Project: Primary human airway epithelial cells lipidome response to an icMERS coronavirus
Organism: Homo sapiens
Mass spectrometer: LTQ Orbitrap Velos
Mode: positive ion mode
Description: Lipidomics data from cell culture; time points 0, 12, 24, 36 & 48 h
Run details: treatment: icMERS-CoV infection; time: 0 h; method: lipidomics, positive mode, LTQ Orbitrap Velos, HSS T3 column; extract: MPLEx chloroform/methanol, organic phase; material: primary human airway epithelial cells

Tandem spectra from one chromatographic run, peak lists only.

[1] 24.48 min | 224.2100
[110.090,34]
[113.124,7]
[124.146,100]
[125.147,13]
[127.164,4]
[138.148,62]
[139.063,6]
[154.851,3]
[165.084,4]
[166.217,4]
[167.202,25]
[181.181,7]
[182.168,7]
[196.165,3]
[206.166,24]
[207.182,11]

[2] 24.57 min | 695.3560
[184.204,46]
[307.279,25]
[509.449,18]
[510.540,17]
[579.487,44]
[580.641,30]
[594.621,25]
[596.810,19]
[597.649,30]
[607.466,15]
[621.492,22]
[635.684,27]
[637.484,31]
[639.515,17]
[664.935,18]
[676.837,59]
[677.509,100]
[678.567,60]

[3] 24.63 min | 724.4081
[364.380,15]
[519.900,10]
[535.550,12]
[604.587,12]
[609.362,12]
[625.642,80]
[626.614,37]
[635.363,15]
[637.466,22]
[639.348,11]
[664.483,13]
[665.723,11]
[666.608,11]
[675.671,10]
[681.552,10]
[705.701,20]
[706.624,100]
[707.652,43]

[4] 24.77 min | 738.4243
[289.169,11]
[553.663,9]
[576.476,12]
[595.677,10]
[607.922,9]
[637.473,57]
[638.620,10]
[639.464,28]
[640.634,18]
[659.594,12]
[660.568,15]
[679.710,21]
[680.592,15]
[694.538,14]
[702.511,10]
[703.720,14]
[720.432,100]
[721.576,48]

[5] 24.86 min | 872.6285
[309.289,55]
[309.905,2]
[335.383,5]
[353.329,5]
[397.354,3]
[441.434,6]
[659.490,3]
[687.797,39]
[788.120,3]
[811.990,4]
[813.722,2]
[854.534,5]
[855.737,100]
[856.529,2]

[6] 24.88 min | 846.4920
[210.020,3]
[283.280,7]
[562.341,4]
[589.459,3]
[624.500,3]
[659.426,13]
[660.490,11]
[661.753,100]
[676.468,5]
[705.221,3]
[725.674,3]
[745.696,5]
[761.828,3]
[786.410,8]
[788.919,7]
[803.285,4]
[828.544,12]
[829.763,13]

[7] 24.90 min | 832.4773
[281.124,29]
[310.056,31]
[355.038,100]
[503.243,19]
[604.652,18]
[633.677,34]
[647.813,36]
[659.442,24]
[661.230,20]
[726.615,15]
[745.600,96]
[747.376,32]
[769.680,30]
[772.650,33]
[788.594,21]
[796.399,24]
[814.690,51]
[815.714,45]

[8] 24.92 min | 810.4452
[184.060,15]
[207.994,21]
[345.258,15]
[511.833,11]
[595.431,11]
[603.771,17]
[625.836,21]
[659.424,13]
[660.569,18]
[712.739,16]
[715.385,14]
[723.687,16]
[725.457,30]
[750.537,17]
[751.822,54]
[767.431,12]
[792.870,21]
[793.733,100]

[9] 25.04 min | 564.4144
[480.432,100]
[481.410,10]
[508.435,40]
[509.405,4]
[546.481,5]
[547.497,5]

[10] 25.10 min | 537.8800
[149.044,18]
[167.055,6]
[281.051,11]
[282.050,11]
[283.048,6]
[299.061,29]
[300.061,22]
[301.058,14]
[304.903,11]
[322.914,27]
[360.837,9]
[415.034,5]
[416.036,14]
[417.033,13]
[419.851,51]
[436.854,8]
[453.857,14]
[478.864,100]

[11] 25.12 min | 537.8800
[281.052,18]
[282.046,15]
[283.035,11]
[299.054,3]
[454.322,2]
[477.395,4]
[478.335,4]
[479.253,3]
[480.390,2]
[503.561,4]
[504.191,24]
[505.165,32]
[519.658,24]
[520.267,60]
[521.184,100]

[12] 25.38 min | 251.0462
[117.105,9]
[123.114,6]
[124.163,8]
[137.158,10]
[139.121,6]
[153.197,10]
[154.110,61]
[163.159,6]
[175.144,11]
[191.223,17]
[194.157,17]
[195.106,7]
[195.784,18]
[205.215,8]
[209.128,9]
[215.238,8]
[233.145,100]
[234.175,17]

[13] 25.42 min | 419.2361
[117.095,31]
[181.111,3]
[193.143,17]
[219.131,8]
[221.173,44]
[297.215,100]
[323.342,2]
[401.318,8]

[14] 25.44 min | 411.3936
[293.345,7]
[299.340,7]
[307.210,9]
[309.316,6]
[323.312,6]
[326.048,5]
[327.241,7]
[351.373,32]
[352.284,5]
[353.194,9]
[354.275,7]
[355.285,9]
[369.365,14]
[375.293,9]
[379.436,5]
[393.332,100]
[394.374,31]
[402.771,6]

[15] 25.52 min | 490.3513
[347.149,23]
[417.309,2]
[434.377,3]
[455.216,3]
[472.255,11]
[473.352,100]

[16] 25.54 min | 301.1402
[147.099,6]
[149.162,4]
[173.206,5]
[175.125,5]
[177.208,6]
[189.121,9]
[203.128,4]
[215.206,4]
[231.160,4]
[241.272,13]
[255.110,12]
[259.196,8]
[259.932,4]
[265.137,4]
[271.332,5]
[273.294,9]
[283.317,100]
[284.331,12]

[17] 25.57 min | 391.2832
[71.060,6]
[113.034,18]
[149.006,47]
[166.987,9]
[195.079,5]
[251.049,100]
[261.011,10]
[279.149,41]
[331.182,3]
[335.307,3]
[345.317,2]
[373.249,24]
[374.249,3]

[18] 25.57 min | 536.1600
[133.086,12]
[149.045,50]
[167.055,21]
[177.112,3]
[221.084,9]
[223.063,8]
[225.042,5]
[239.094,6]
[281.051,52]
[299.061,100]
[326.964,2]
[341.018,6]
[344.976,25]
[355.068,2]
[359.028,14]
[415.036,30]
[417.856,6]
[476.871,3]

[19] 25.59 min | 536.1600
[281.074,21]
[415.163,2]
[503.171,39]
[517.630,2]
[519.179,100]
[527.251,61]
[527.972,13]

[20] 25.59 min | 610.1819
[149.045,17]
[167.055,7]
[221.084,26]
[225.043,3]
[239.094,16]
[281.051,12]
[285.009,33]
[299.061,23]
[344.976,6]
[355.069,100]
[400.984,11]
[415.035,9]
[418.994,10]

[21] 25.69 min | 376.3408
[83.037,17]
[95.082,5]
[97.107,4]
[99.107,7]
[109.030,3]
[113.019,33]
[123.093,3]
[125.068,6]
[131.003,100]
[139.074,3]
[163.192,4]
[177.068,3]
[191.154,5]
[293.153,4]
[316.048,5]
[341.198,3]
[358.192,19]
[359.303,12]

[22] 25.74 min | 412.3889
[255.099,19]
[269.254,18]
[273.027,25]
[283.121,19]
[287.084,13]
[301.209,12]
[313.141,24]
[325.240,16]
[335.198,13]
[353.231,28]
[357.200,24]
[367.289,31]
[369.259,12]
[371.192,16]
[381.363,14]
[385.469,12]
[395.330,100]
[396.314,47]

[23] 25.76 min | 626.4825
[283.329,31]
[415.323,3]
[514.466,11]
[565.373,4]
[566.554,3]
[568.498,3]
[580.711,2]
[591.473,3]
[608.399,8]
[609.566,100]
[610.411,3]

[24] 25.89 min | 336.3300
[165.209,3]
[184.164,3]
[224.253,7]
[226.263,5]
[234.232,3]
[240.251,3]
[251.167,3]
[254.269,4]
[264.266,4]
[266.274,4]
[276.192,8]
[279.223,3]
[280.311,5]
[291.192,4]
[295.025,3]
[301.365,33]
[318.244,20]
[319.296,100]

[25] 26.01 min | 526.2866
[124.937,3]
[133.086,2]
[167.979,30]
[185.990,4]
[465.234,100]
[483.244,5]
[526.287,21]

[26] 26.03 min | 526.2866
[167.955,4]
[327.195,4]
[465.312,100]
[466.207,4]
[507.559,3]
[508.393,11]
[509.274,25]

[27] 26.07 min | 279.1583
[149.023,100]

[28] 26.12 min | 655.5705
[175.147,5]
[210.114,13]
[212.138,6]
[226.134,4]
[228.175,46]
[298.195,47]
[326.250,4]
[334.381,7]
[335.291,20]
[336.382,10]
[352.307,100]
[410.373,23]
[428.446,16]
[579.547,10]
[596.479,5]
[597.612,14]
[637.414,4]
[638.463,7]

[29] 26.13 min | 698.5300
[102.128,4]
[120.965,2]
[133.086,13]
[134.088,4]
[309.278,83]
[310.282,100]
[311.285,60]
[578.519,7]
[583.416,3]
[600.501,5]

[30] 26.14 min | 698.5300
[309.275,15]
[310.283,15]
[311.271,13]
[600.572,12]
[601.603,3]
[613.119,2]
[639.553,2]
[663.518,3]
[680.504,9]
[681.597,100]

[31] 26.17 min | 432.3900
[98.984,2]
[120.081,2]
[133.085,2]
[166.086,2]
[311.294,18]
[312.297,41]
[313.300,83]
[432.394,100]

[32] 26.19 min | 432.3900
[311.287,16]
[312.328,51]
[313.324,100]
[314.369,3]
[319.087,2]
[320.969,4]
[322.981,4]
[369.114,3]
[372.137,3]
[373.280,2]
[397.299,3]
[414.224,15]
[415.227,34]

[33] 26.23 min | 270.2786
[124.082,20]
[142.122,9]
[149.099,10]
[153.184,13]
[156.185,9]
[169.046,12]
[171.208,11]
[184.875,17]
[191.223,11]
[207.053,29]
[210.207,65]
[211.127,15]
[212.166,46]
[228.270,65]
[229.160,18]
[234.255,71]
[253.309,100]
[261.714,13]

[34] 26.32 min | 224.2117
[110.128,41]
[124.104,100]
[125.164,10]
[127.115,3]
[138.104,58]
[139.146,5]
[141.097,7]
[152.101,96]
[153.169,8]
[164.148,18]
[167.208,28]
[178.140,7]
[181.193,13]
[182.089,13]
[188.213,2]
[191.133,6]
[206.224,12]
[207.173,13]

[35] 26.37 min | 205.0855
[121.158,10]
[135.101,48]
[145.123,19]
[147.182,23]
[149.090,100]
[159.201,23]
[163.138,65]
[164.009,38]
[177.198,12]
[187.158,21]
[188.209,8]

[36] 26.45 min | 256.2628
[109.141,6]
[154.179,10]
[156.139,8]
[157.138,8]
[168.074,7]
[172.171,10]
[195.249,6]
[196.211,23]
[197.093,29]
[198.225,8]
[199.163,22]
[199.975,7]
[213.008,7]
[214.230,14]
[220.188,15]
[228.162,9]
[238.170,100]
[239.148,78]

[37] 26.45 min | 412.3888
[97.007,6]
[100.110,6]
[104.030,6]
[106.944,7]
[111.005,5]
[128.954,6]
[131.952,7]
[164.919,12]
[276.338,6]
[301.139,10]
[311.294,100]
[329.676,6]
[353.018,5]
[373.884,6]
[374.333,6]
[377.332,5]
[394.369,14]

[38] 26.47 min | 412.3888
[231.089,9]
[273.037,8]
[298.164,9]
[311.259,50]
[312.164,6]
[313.365,7]
[338.373,7]
[349.180,6]
[352.282,27]
[353.291,11]
[355.193,9]
[367.278,19]
[376.358,12]
[377.425,6]
[382.415,5]
[393.788,11]
[394.430,100]
[395.318,84]

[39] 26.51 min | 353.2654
[97.129,9]
[109.113,21]
[123.121,25]
[127.116,7]
[137.117,15]
[151.107,58]
[191.224,18]
[193.217,21]
[207.227,8]
[233.257,11]
[247.306,6]
[265.205,6]
[279.253,5]
[291.325,6]
[293.305,15]
[317.332,40]
[335.330,100]
[336.394,9]

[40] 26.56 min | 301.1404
[140.116,6]
[203.117,12]
[219.216,14]
[223.149,8]
[225.072,6]
[227.284,7]
[229.103,8]
[230.203,6]
[241.153,17]
[242.062,14]
[243.210,6]
[255.243,23]
[257.054,22]
[259.288,31]
[260.269,12]
[267.274,5]
[283.276,100]
[284.287,20]

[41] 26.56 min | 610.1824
[149.045,14]
[167.055,6]
[221.084,26]
[225.042,2]
[239.095,16]
[281.050,11]
[285.009,28]
[299.061,21]
[344.976,5]
[355.069,100]
[373.080,2]
[400.984,8]
[415.035,8]
[418.994,8]
[489.055,3]
[526.363,3]

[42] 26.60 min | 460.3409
[375.325,6]
[387.279,100]
[443.387,87]
[444.311,2]

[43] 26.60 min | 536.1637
[149.045,45]
[167.055,20]
[221.084,8]
[223.063,9]
[225.042,3]
[239.094,5]
[281.051,54]
[299.061,100]
[341.017,6]
[344.976,22]
[359.028,17]
[395.315,14]
[415.036,41]
[417.856,4]
[476.870,4]
[503.105,3]

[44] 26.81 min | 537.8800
[239.167,3]
[281.112,16]
[282.124,13]
[283.161,12]
[299.105,2]
[396.422,6]
[417.307,2]
[453.410,2]
[477.426,5]
[478.907,8]
[501.704,2]
[503.280,4]
[504.202,25]
[505.175,32]
[520.283,63]
[521.212,100]

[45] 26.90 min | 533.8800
[393.371,100]
[394.245,7]
[413.482,5]
[422.472,7]
[446.435,8]
[473.369,13]
[474.359,15]
[475.391,8]
[476.346,5]
[477.433,5]
[487.224,8]
[490.398,6]
[497.502,8]
[498.487,10]
[515.431,41]
[516.451,59]
[517.376,17]
[525.210,7]

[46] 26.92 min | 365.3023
[97.110,13]
[123.149,8]
[151.095,5]
[195.225,5]
[211.227,4]
[235.233,4]
[239.206,8]
[243.243,9]
[263.280,6]
[265.181,6]
[305.350,9]
[307.271,15]
[319.256,10]
[323.666,4]
[324.300,5]
[329.374,13]
[347.257,100]
[348.327,23]

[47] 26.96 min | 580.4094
[301.217,10]
[496.426,100]
[497.433,4]
[524.422,20]
[525.398,3]
[562.459,10]

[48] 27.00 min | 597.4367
[341.033,2]
[509.436,3]
[512.419,5]
[513.235,2]
[521.485,2]
[523.404,2]
[536.835,3]
[537.541,5]
[539.359,7]
[540.294,2]
[553.367,4]
[554.353,3]
[561.361,2]
[562.473,2]
[579.394,20]
[580.483,100]
[581.601,4]
[589.190,2]

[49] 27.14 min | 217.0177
[141.021,2]
[155.164,17]
[157.071,98]
[158.051,21]
[173.130,12]
[175.091,10]
[175.944,28]
[185.167,3]
[198.230,49]
[199.160,100]
[200.120,5]

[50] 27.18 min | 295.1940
[109.133,7]
[123.148,6]
[151.156,8]
[183.133,6]
[196.218,15]
[209.207,8]
[220.200,5]
[221.195,7]
[235.224,13]
[237.279,9]
[238.288,40]
[239.212,6]
[245.260,6]
[249.310,8]
[253.211,8]
[263.293,14]
[277.281,100]
[278.303,12]

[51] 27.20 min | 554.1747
[295.256,3]
[297.236,5]
[298.161,3]
[311.335,5]
[409.716,3]
[453.341,4]
[469.184,6]
[491.478,5]
[493.282,3]
[494.292,8]
[495.348,4]
[496.272,3]
[511.508,3]
[519.361,5]
[535.503,10]
[536.459,37]
[537.482,100]
[538.283,3]

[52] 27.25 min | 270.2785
[83.032,5]
[124.163,4]
[128.155,8]
[167.171,3]
[179.029,3]
[182.204,3]
[185.073,5]
[192.943,5]
[195.144,9]
[200.235,4]
[207.022,9]
[208.086,4]
[210.188,30]
[211.211,11]
[212.202,15]
[224.269,3]
[228.225,30]
[252.226,100]

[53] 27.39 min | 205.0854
[95.131,3]
[113.078,2]
[116.101,3]
[134.136,10]
[135.127,37]
[145.117,18]
[147.045,14]
[148.094,7]
[149.065,77]
[162.942,100]
[163.952,34]
[175.221,2]
[177.184,11]
[187.193,66]
[188.213,54]

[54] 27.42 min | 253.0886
[59.079,23]
[138.068,57]
[139.042,17]
[140.089,21]
[141.152,6]
[153.109,24]
[154.180,6]
[155.193,5]
[178.129,16]
[180.126,67]
[181.084,31]
[192.955,6]
[195.069,50]
[196.122,52]
[210.265,6]
[211.009,16]
[235.186,100]
[236.140,33]

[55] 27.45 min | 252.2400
[113.153,4]
[138.169,65]
[140.123,16]
[153.156,23]
[155.128,9]
[180.208,100]
[210.187,3]
[234.273,2]
[235.220,2]

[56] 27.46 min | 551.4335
[95.085,3]
[295.194,58]
[313.205,100]
[331.215,9]

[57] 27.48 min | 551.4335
[239.179,2]
[295.191,100]
[313.158,4]
[491.312,3]
[493.424,2]
[533.426,8]
[534.229,3]

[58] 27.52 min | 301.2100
[109.133,14]
[123.118,15]
[133.048,6]
[165.098,7]
[185.187,8]
[228.107,8]
[231.201,27]
[240.270,55]
[245.154,27]
[255.192,18]
[256.717,7]
[259.295,11]
[266.974,6]
[273.241,17]
[282.184,14]
[283.243,100]
[284.284,34]
[284.955,9]

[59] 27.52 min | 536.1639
[149.045,45]
[167.055,19]
[221.084,9]
[223.063,10]
[225.042,4]
[239.094,6]
[281.051,53]
[299.061,100]
[341.017,7]
[344.976,21]
[355.068,2]
[359.028,14]
[415.036,44]
[476.871,2]
[503.105,3]

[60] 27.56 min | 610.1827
[149.045,14]
[167.055,6]
[221.084,23]
[225.042,2]
[239.095,16]
[281.050,11]
[285.009,29]
[299.061,22]
[344.976,5]
[355.069,100]
[400.984,9]
[415.036,10]
[418.994,9]
[489.056,2]
